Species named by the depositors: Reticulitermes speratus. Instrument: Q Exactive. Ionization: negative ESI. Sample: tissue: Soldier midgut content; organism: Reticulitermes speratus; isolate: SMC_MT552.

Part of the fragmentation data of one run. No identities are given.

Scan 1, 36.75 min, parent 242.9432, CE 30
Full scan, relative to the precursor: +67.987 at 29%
189.0068 122
174.9549 999
158.9766 59
146.9597 987
130.9823 103
118.9647 81
115.9189 57

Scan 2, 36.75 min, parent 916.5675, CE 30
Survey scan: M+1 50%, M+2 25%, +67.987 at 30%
847.4930 202
836.6851 210
772.5822 384
760.3486 202
658.2183 254
620.5618 209
589.6057 228
557.1711 209
283.2633 363
281.2487 999
195.1235 190
128.9582 981
120.0166 170
106.8775 167
94.0719 179

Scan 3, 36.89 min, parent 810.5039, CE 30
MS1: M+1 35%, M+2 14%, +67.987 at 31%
787.7180 121
736.1835 101
726.5446 213
717.0760 102
624.9760 107
464.3156 154
395.8384 96
283.2668 87
280.2361 205
279.2325 999
245.9551 87

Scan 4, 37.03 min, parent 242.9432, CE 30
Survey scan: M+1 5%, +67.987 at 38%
225.1492 41
189.0073 103
175.9591 41
174.9550 999
158.9771 85
152.9038 47
146.9598 949
130.9821 102
118.9647 55
115.9192 77

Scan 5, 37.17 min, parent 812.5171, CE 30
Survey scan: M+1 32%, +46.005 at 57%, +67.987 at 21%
744.5544 122
729.5604 61
728.5591 162
509.2187 51
466.3279 70
284.2663 73
283.2641 377
282.2535 74
281.2480 866
280.2361 128
279.2328 999
212.2305 51
140.0101 55

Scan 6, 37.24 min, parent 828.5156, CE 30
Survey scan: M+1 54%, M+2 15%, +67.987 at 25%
745.5524 42
744.5525 179
283.2640 388
282.2509 86
281.2484 999
140.0100 51

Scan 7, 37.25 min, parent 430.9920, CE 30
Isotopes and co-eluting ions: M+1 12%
348.2099 290
322.1187 293
91.5760 999
78.9770 231
73.4539 229
59.4212 216

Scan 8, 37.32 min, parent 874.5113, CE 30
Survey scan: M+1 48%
874.5243 541
721.8633 455
646.4080 434
604.0906 424
589.1565 406
306.3077 411
283.2640 547
281.2480 999
245.8898 380
231.7455 407
213.2090 418
105.0238 363
61.9803 298

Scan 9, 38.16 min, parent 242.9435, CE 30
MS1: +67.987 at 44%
189.0068 153
174.9550 947
158.9761 56
152.9032 51
146.9598 999
130.9820 73
115.9193 101

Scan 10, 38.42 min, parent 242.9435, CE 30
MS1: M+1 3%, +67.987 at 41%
189.0070 89
174.9550 874
158.9770 85
152.9031 43
146.9598 999
130.9821 94
118.9647 78
115.9191 71

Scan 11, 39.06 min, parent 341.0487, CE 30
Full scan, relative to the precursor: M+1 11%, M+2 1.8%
314.0558 119
313.0534 999
295.0428 863
268.8511 166
267.0485 571
251.0536 595
249.0663 102
239.0537 157
224.8593 228
223.0583 397
210.9494 135
207.0630 169
188.9484 81
146.9372 176
145.9401 188
136.9088 234
103.9186 88
102.9472 93

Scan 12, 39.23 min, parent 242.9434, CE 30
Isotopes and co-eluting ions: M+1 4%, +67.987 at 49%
189.0070 113
174.9550 999
158.9767 48
152.9029 51
146.9598 995
130.9820 92
115.9192 102

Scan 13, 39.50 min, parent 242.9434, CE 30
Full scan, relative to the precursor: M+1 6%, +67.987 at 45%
189.0066 66
174.9549 865
158.9766 52
152.9032 53
146.9598 999
130.9821 71
118.9651 56
115.9193 83

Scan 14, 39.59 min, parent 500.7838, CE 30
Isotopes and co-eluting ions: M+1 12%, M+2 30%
470.1266 379
352.8558 412
259.1902 422
224.2346 429
190.9280 689
163.9268 411
146.9373 999
135.1710 374
113.0489 389
112.9847 865
102.9473 584
86.9969 327
78.0196 311
64.9789 298

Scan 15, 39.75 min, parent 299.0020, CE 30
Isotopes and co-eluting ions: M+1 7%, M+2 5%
271.0069 695
252.9960 999
231.9315 148
225.0005 621
210.9484 132
209.0058 352
197.0056 135
187.9408 284
183.9121 948
181.8964 287
181.0105 279
166.9084 135
165.0163 125
144.9216 117
136.9087 111
116.9269 106
115.9193 197
99.9239 116

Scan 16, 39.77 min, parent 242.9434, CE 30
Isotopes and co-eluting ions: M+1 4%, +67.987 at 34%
189.0067 127
174.9550 995
158.9764 82
152.9034 53
146.9598 999
130.9819 69
118.9652 48
115.9187 54

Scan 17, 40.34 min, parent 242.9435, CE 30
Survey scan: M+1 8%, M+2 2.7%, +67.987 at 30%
189.0071 134
174.9550 955
158.9773 49
152.9036 52
146.9599 999
130.9820 88
118.9646 58
115.9192 68

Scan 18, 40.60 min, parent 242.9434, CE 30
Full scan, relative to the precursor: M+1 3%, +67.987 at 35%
189.0069 101
174.9548 954
158.9762 58
146.9597 999
130.9818 84
118.9643 70
115.9195 74

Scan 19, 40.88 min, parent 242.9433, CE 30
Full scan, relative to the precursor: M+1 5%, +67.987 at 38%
196.9699 45
189.0071 106
174.9550 851
158.9772 58
152.9034 56
146.9598 999
130.9826 80
118.9648 57
115.9197 67

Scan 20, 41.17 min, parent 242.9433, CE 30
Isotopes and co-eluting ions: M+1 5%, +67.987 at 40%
189.0075 117
175.9577 48
174.9549 849
158.9764 55
152.9035 49
146.9598 999
130.9820 88
118.9648 41
115.9189 100

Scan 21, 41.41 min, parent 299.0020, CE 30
271.0069 619
252.9962 999
231.9308 128
225.0006 473
209.0057 524
197.0063 138
187.9408 375
183.9121 990
182.9046 107
181.8960 367
181.0105 278
165.0160 163
161.1576 111
151.1895 93
136.9077 127
115.9194 132

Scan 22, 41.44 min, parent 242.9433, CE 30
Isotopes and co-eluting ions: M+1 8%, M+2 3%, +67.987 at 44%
189.0066 138
174.9550 999
158.9765 75
152.9043 55
146.9598 926
130.9822 86
118.9648 45
115.9191 94
78.9574 48

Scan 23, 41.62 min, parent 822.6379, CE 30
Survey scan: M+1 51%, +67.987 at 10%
822.6416 245
642.8438 128
504.3447 217
415.9180 130
336.2975 209
335.2949 999
302.9629 113
292.7294 118
146.9383 125
63.0618 88

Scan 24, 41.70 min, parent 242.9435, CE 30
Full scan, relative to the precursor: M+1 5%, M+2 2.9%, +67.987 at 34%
189.0077 106
174.9550 901
158.9769 88
146.9598 999
130.9819 103
118.9648 49
115.9191 51
103.9187 46

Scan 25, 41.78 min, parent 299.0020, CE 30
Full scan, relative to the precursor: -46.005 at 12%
271.0068 610
252.9962 999
225.0009 531
209.0056 327
197.0061 156
187.9409 241
183.9120 796
181.8967 375
181.0106 339
165.0162 105
162.8141 97
144.9222 193
143.9503 134
136.9082 106
115.9192 189
108.8773 103
102.0270 109

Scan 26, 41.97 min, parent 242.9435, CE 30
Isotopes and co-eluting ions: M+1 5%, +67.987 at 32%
189.0073 159
174.9550 999
158.9768 68
152.9035 61
146.9597 982
130.9819 88
118.9646 79

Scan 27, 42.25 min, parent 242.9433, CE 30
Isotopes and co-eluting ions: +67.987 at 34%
189.0070 107
175.9591 42
174.9550 999
158.9767 76
152.9034 61
146.9599 894
130.9819 91
118.9646 47
115.9193 87

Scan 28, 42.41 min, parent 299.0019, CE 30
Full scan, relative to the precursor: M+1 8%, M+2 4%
271.0801 126
271.0069 762
252.9959 999
252.2555 93
226.8276 102
225.0004 474
209.0058 398
197.0060 200
187.9406 463
183.9123 962
181.8968 460
181.0106 316
144.9218 132
140.0697 108
136.9086 218
115.9187 102
103.9183 119
99.9241 176

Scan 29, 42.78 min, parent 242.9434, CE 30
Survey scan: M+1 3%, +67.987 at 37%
196.9704 42
189.0073 125
174.9550 913
158.9775 50
152.9033 70
146.9597 999
130.9819 94
118.9650 60
115.9192 68

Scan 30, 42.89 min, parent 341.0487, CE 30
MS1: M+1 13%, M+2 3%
314.0554 91
313.0537 999
295.0428 988
268.8499 245
267.0480 475
251.0533 520
239.0535 183
224.8601 287
223.0578 350
210.9484 116
207.0635 166
197.0061 83
180.8982 83
146.9372 173
145.9400 91
144.9579 84
136.9078 222
102.9473 103

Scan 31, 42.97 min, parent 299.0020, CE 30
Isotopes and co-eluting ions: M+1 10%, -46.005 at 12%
271.0066 639
252.9959 999
231.9314 139
225.0007 557
209.0055 520
201.9233 129
197.0066 114
187.9407 442
183.9122 954
181.8965 319
181.0104 272
166.9098 116
165.0150 101
161.2096 101
146.1804 109
144.9215 233
115.9187 207
99.9242 180

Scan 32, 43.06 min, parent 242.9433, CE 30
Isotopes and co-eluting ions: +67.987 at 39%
189.0063 130
174.9550 871
158.9767 104
152.9031 81
146.9597 999
130.9823 101
118.9649 51
115.9192 75

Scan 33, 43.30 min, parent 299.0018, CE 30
271.0064 588
252.9966 999
231.9337 112
225.0005 618
210.9492 106
209.0058 584
208.8383 140
187.9408 411
183.9124 911
181.8967 474
181.0099 268
179.9000 82
166.9090 98
136.9077 242
120.8410 90
116.9270 96
115.9199 100
99.9241 186

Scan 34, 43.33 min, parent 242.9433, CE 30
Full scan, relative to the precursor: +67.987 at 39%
189.0065 102
174.9551 999
158.9774 72
152.9035 90
146.9598 926
130.9824 99
118.9651 49
115.9191 75

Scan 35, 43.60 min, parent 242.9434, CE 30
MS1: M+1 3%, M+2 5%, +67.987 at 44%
189.0072 136
174.9549 927
158.9762 51
152.9031 63
146.9597 999
130.9819 96
115.9187 67

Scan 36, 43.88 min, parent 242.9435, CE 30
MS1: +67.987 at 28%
189.0071 135
174.9548 995
168.9325 49
158.9765 74
152.9032 81
146.9596 999
130.9820 88
122.8927 43
118.9649 109
115.9193 95

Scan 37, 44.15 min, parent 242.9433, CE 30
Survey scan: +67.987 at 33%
189.0067 115
174.9549 975
167.1540 43
158.9774 57
152.9034 92
146.9597 999
143.9080 44
130.9823 87
118.9647 66
115.9194 62
103.9188 48
89.0234 47

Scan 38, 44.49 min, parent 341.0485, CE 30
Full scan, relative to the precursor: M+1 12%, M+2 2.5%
314.0554 138
313.0540 999
296.0444 121
295.0427 941
268.8509 234
267.0477 411
251.0531 533
239.0523 195
224.8601 339
223.0577 372
210.9490 148
207.0628 178
180.8980 120
146.9370 217
145.9402 155
136.9083 311
104.9523 91
102.9470 147

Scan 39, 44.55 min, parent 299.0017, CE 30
271.0077 639
252.9954 857
231.9306 114
225.0007 541
209.0057 519
187.9408 252
183.9124 999
181.8966 319
181.0107 385
166.9083 143
165.0158 110
136.9085 136
115.9186 200
103.9184 91
99.9245 183
97.9933 118
85.0067 92
61.9869 97

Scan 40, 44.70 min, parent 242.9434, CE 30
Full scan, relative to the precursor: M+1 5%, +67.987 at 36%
189.0069 121
174.9550 955
158.9771 77
152.9032 83
146.9598 999
130.9819 114
124.8899 41
118.9648 52
115.9190 110

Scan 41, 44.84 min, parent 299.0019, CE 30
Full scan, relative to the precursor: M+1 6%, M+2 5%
271.0067 767
252.9959 999
231.8540 100
225.0007 601
213.8436 100
209.0056 376
207.0482 104
197.0061 143
187.9412 380
183.9122 883
182.9556 105
181.8962 455
181.0105 205
164.8490 108
137.9031 106
136.9085 144
115.9189 176
99.9243 166

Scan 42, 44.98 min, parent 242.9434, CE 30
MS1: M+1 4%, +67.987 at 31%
189.0067 130
174.9549 951
158.9764 50
146.9598 999
130.9819 115
118.9646 47
115.9192 125
78.9577 43

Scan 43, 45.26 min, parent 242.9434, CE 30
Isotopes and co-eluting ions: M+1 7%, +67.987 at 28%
189.0070 122
174.9549 999
158.9765 64
152.9032 54
146.9597 977
130.9821 78
118.9649 74
115.9192 126

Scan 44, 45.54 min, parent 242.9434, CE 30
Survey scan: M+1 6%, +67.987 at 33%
189.0068 111
174.9549 999
158.9765 54
152.9035 79
146.9599 917
130.9822 92
118.9640 56
115.9191 124

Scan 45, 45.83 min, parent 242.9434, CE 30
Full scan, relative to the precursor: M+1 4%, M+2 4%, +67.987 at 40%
189.0069 114
174.9548 999
158.9752 59
152.9031 69
146.9597 987
130.9821 87
115.9190 132

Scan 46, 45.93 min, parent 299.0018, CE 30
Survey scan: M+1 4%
271.0069 675
252.9957 999
225.0004 486
215.8398 94
215.2291 95
209.0064 469
197.0056 151
187.9407 380
183.9120 937
182.9055 95
181.8963 348
181.0110 250
166.9090 124
115.9197 178
99.9239 215
88.0372 76
61.9868 92

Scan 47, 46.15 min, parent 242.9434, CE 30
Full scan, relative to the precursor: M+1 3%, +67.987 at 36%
189.0072 122
174.9549 825
158.9764 56
146.9598 999
130.9819 70
124.8894 77
118.9643 53
115.9191 103

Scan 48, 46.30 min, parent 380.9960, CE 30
303.1522 631
174.9541 669
128.9578 999
102.9477 712
102.0146 601
67.0890 491

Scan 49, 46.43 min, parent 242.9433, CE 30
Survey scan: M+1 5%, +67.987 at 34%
189.0068 77
174.9549 818
158.9773 49
146.9598 999
130.9820 70
122.8926 59
118.9639 65
115.9190 158

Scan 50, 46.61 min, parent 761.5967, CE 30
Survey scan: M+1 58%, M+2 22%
737.8925 716
715.5905 999
510.8866 730
491.8253 650
335.0674 594
235.1489 627
113.0378 777

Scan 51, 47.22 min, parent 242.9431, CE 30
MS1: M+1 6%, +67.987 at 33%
189.0066 130
174.9549 694
146.9600 999
122.8927 98
118.9649 55
115.9189 171
54.0636 43

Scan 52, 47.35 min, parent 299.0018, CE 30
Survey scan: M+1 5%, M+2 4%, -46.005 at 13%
271.0063 560
252.9965 999
239.9008 100
225.0009 524
210.9491 109
209.0059 524
187.9406 383
183.9122 904
181.8963 342
181.0100 227
166.9110 93
165.0157 142
144.9222 102
136.9082 141
61.9868 146

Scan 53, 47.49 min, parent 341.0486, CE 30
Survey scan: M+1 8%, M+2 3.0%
314.0561 106
313.0537 999
296.0448 83
295.0427 902
268.8495 199
267.0479 500
251.0540 470
239.0536 193
225.0007 89
224.8613 291
223.0579 435
210.9492 157
207.0628 133
183.9115 142
146.9376 217
145.9401 83
136.9086 312
102.9471 116

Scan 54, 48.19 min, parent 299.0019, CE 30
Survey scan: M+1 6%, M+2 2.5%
271.0070 711
252.9959 999
231.9308 117
225.0005 497
210.9492 84
209.0057 477
206.8586 84
187.9407 320
183.9120 791
181.8964 208
181.0107 258
165.0156 116
144.9221 111
136.9079 149
116.9275 96
115.9187 134
99.9240 118
61.9866 118

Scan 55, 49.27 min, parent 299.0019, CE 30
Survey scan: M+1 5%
271.0065 579
253.9981 83
252.9965 999
239.2793 83
231.9313 167
230.8486 85
225.0006 603
209.0060 480
197.0057 85
187.9406 336
183.9122 676
181.8965 284
181.0107 228
165.0159 120
115.9197 112
115.9071 79
99.9243 211
61.9870 94

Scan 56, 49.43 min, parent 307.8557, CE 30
2271.9504 999
1292.3027 899
717.3825 947

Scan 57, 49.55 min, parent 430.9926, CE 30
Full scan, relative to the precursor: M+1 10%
260.1808 432
230.9858 999
139.0055 490
79.0963 392
77.1009 489
76.9982 352
75.0675 369
68.9000 418

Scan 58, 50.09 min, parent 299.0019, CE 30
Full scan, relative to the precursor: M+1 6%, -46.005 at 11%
271.0064 761
269.2875 87
252.9960 999
231.9325 93
225.0003 473
210.9488 104
209.0059 421
197.0052 135
187.9411 334
183.9262 85
183.9123 545
182.1421 74
181.8964 184
181.0106 175
166.9098 115
165.0148 99
115.9192 164
61.9869 84

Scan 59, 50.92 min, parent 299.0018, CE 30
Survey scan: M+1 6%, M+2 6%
271.0066 730
257.9168 109
257.8879 117
252.9952 999
231.9305 175
225.0006 634
210.9489 118
209.0058 496
197.0044 137
187.9406 369
183.9126 514
181.8962 268
181.0106 355
166.9089 113
165.0159 182
115.9189 195
99.9243 120
81.9493 82

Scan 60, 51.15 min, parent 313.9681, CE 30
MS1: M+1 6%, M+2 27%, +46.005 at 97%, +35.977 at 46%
241.2744 570
156.9046 537
107.0397 574
62.0159 438
61.9870 999

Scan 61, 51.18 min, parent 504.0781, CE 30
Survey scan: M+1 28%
497.2017 194
448.0881 480
430.0762 933
411.0559 175
388.0278 385
353.0152 160
345.9832 373
344.4076 190
326.9623 196
286.0688 157
261.8891 172
198.9288 178
190.9275 506
146.9366 999
108.9473 155
102.9470 306

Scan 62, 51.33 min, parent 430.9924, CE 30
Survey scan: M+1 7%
309.8050 915
273.2427 884
230.9859 999
222.2682 930
153.0096 734
123.9445 952

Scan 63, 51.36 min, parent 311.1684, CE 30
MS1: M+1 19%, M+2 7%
311.1683 999
183.0111 66
174.9548 146
99.9250 63
76.0562 49
74.0757 50
64.0327 54

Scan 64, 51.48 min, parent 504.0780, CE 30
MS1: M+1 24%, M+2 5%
448.0878 533
431.0770 336
430.0777 983
425.5027 215
388.0319 431
355.0355 199
345.9830 552
303.9380 366
261.8902 317
257.7878 203
252.0240 192
190.9271 512
146.9364 999
102.9473 375
85.1005 143
59.0714 139

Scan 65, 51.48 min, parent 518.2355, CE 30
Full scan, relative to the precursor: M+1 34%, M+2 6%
518.2333 348
498.9182 248
495.3851 279
473.2376 586
429.2502 279
415.2289 999
391.7982 215
385.2592 509
357.3000 226
176.8457 217
103.9188 348

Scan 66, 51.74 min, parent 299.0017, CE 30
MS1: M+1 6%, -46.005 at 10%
271.0064 628
252.9964 999
231.9296 132
228.8303 80
225.0004 592
215.8392 95
209.0059 626
187.9407 328
183.9119 405
181.0108 266
165.0149 135
148.1487 101
143.8116 88
115.9193 183
103.9185 131
99.9244 100

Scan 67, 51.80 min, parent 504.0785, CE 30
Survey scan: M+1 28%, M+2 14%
448.0895 358
431.0757 204
430.0783 828
389.0306 170
388.0295 366
345.9812 473
303.9359 242
261.8929 216
257.0114 165
190.9266 389
146.9373 999
108.1011 146
102.9472 286

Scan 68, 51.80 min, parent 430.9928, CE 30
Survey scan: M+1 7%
230.9852 999
218.2715 551
108.0648 507
97.0717 546
81.0854 550

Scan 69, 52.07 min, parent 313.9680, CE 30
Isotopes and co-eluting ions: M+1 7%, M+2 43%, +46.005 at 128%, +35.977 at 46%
267.0498 801
92.0097 668
61.9869 999
50.9326 523

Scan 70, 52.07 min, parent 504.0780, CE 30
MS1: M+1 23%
484.2376 200
448.0863 480
430.0765 807
411.0569 182
388.0314 190
345.9836 309
303.9374 185
261.8887 225
190.9274 407
146.9372 999
102.9472 275
75.9789 121

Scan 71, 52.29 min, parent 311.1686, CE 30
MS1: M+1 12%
311.1682 999
239.3108 55
207.5546 65
174.9552 112
146.9593 69
103.7667 51
91.5748 138
78.5714 48
53.3074 44
50.8339 55

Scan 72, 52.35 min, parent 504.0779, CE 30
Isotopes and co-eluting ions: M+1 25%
448.0848 503
431.0767 255
430.0782 999
388.0310 397
362.3586 197
345.9832 488
303.9377 172
261.8895 249
243.2951 144
190.9267 380
179.8992 145
169.0083 152
146.9373 500
137.8423 142
134.0031 132
102.9475 140
94.1273 160
59.9562 113

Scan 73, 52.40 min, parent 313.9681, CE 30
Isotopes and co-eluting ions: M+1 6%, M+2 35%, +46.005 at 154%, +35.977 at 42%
267.0472 700
251.2561 474
244.9324 999
184.8745 522
86.0453 549
68.9481 454

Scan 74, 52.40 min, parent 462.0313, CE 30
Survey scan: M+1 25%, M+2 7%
434.0338 212
406.0398 597
388.0305 999
345.9822 469
303.9366 454
261.8907 684
180.8975 231
155.8402 181
141.9117 160
66.0354 141
61.0135 147
